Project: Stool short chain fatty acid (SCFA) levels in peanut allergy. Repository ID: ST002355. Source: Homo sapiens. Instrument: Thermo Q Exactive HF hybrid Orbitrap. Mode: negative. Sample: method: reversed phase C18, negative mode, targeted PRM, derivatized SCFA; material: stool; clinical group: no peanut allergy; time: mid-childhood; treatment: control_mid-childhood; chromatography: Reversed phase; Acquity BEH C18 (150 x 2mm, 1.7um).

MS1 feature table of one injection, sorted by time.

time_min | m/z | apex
6.05 | 341.906 | 4.3e3
6.05 | 466.069 | 1.2e4
6.05 | 382.066 | 8.1e3
6.05 | 382.056 | 7.0e3
6.05 | 221.104 | 4.7e3
6.05 | 350.111 | 4.3e3
6.05 | 429.011 | 4.2e3
6.05 | 418.098 | 4.0e3
6.05 | 176.883 | 3.8e3
6.06 | 293.885 | 1.2e4
6.06 | 352.076 | 8.7e3
6.06 | 222.052 | 7.3e3
6.06 | 189.888 | 5.4e3
6.06 | 336.168 | 5.2e3
6.06 | 460.052 | 3.9e3
6.06 | 402.025 | 3.9e3
6.06 | 196.946 | 1.4e4
6.06 | 273.923 | 6.1e3
6.06 | 318.875 | 4.9e3
6.06 | 159.868 | 3.8e3
6.07 | 383.006 | 1.4e4
6.07 | 189.132 | 1.0e4
6.07 | 388.053 | 1.0e4
6.07 | 285.086 | 7.2e3
6.07 | 450.993 | 4.7e3
6.07 | 324.882 | 4.4e3
6.07 | 316.887 | 4.2e3
6.07 | 337.116 | 4.9e3
6.07 | 359.871 | 8.5e3
6.07 | 278.921 | 6.0e3
6.07 | 180.812 | 4.7e3
6.08 | 286.908 | 1.3e4
6.08 | 191.931 | 5.6e3
6.08 | 240.994 | 1.4e4
6.08 | 308.982 | 1.1e4
6.08 | 440.889 | 6.3e3
6.08 | 377.844 | 5.0e3
6.08 | 377.857 | 4.6e3
6.09 | 246.164 | 4.4e3
6.09 | 182.921 | 5.5e3
6.09 | 193.932 | 5.5e3
6.09 | 186.113 | 3.9e3
6.10 | 322.152 | 1.4e4
6.10 | 464.878 | 4.4e3
6.10 | 314.082 | 4.3e3
6.10 | 208.960 | 4.1e3
6.11 | 362.184 | 2.2e4
6.11 | 166.926 | 8.7e3
6.11 | 277.094 | 8.3e3
6.11 | 204.936 | 4.0e3
6.11 | 151.039 | 5.7e3
6.11 | 263.889 | 4.7e3
6.11 | 438.874 | 4.4e3
6.11 | 245.103 | 4.3e3
6.11 | 307.105 | 2.5e4
6.11 | 375.844 | 5.1e3
6.11 | 375.092 | 4.0e3
6.12 | 334.066 | 6.4e3
6.12 | 157.871 | 9.1e3
6.13 | 188.932 | 1.0e4
6.13 | 153.996 | 6.6e3
6.13 | 199.939 | 5.6e3
6.13 | 301.941 | 5.5e3
6.13 | 223.091 | 4.7e3
6.13 | 276.922 | 4.5e3
6.13 | 289.885 | 3.9e3
6.13 | 382.220 | 6.7e3
6.13 | 164.928 | 6.0e3
6.13 | 314.874 | 4.2e3
6.14 | 163.039 | 4.8e3
6.14 | 389.123 | 2.2e4
6.14 | 265.890 | 1.4e4
6.14 | 391.121 | 7.1e3
6.14 | 323.100 | 4.1e3
6.15 | 421.134 | 1.9e4
6.15 | 416.142 | 1.2e4
6.15 | 228.963 | 8.6e3
6.15 | 450.037 | 5.1e3
6.15 | 210.949 | 4.2e3
6.16 | 296.089 | 2.5e4
6.16 | 267.909 | 1.2e4
6.16 | 268.007 | 1.1e4
6.16 | 274.960 | 4.6e3
6.16 | 193.926 | 4.6e3
6.16 | 261.892 | 4.2e3
6.16 | 390.901 | 4.1e3
6.17 | 191.144 | 6.5e3
6.17 | 373.255 | 5.8e3
6.17 | 234.934 | 5.4e3
6.17 | 191.930 | 4.4e3
6.17 | 390.892 | 4.2e3
6.17 | 341.906 | 4.0e3
6.17 | 268.907 | 4.0e3
6.17 | 187.014 | 3.9e3
6.17 | 283.929 | 3.9e3
6.17 | 309.148 | 1.4e4
6.17 | 235.989 | 1.0e4
6.17 | 174.996 | 6.9e3
6.17 | 181.015 | 5.6e3
6.17 | 210.983 | 5.2e3
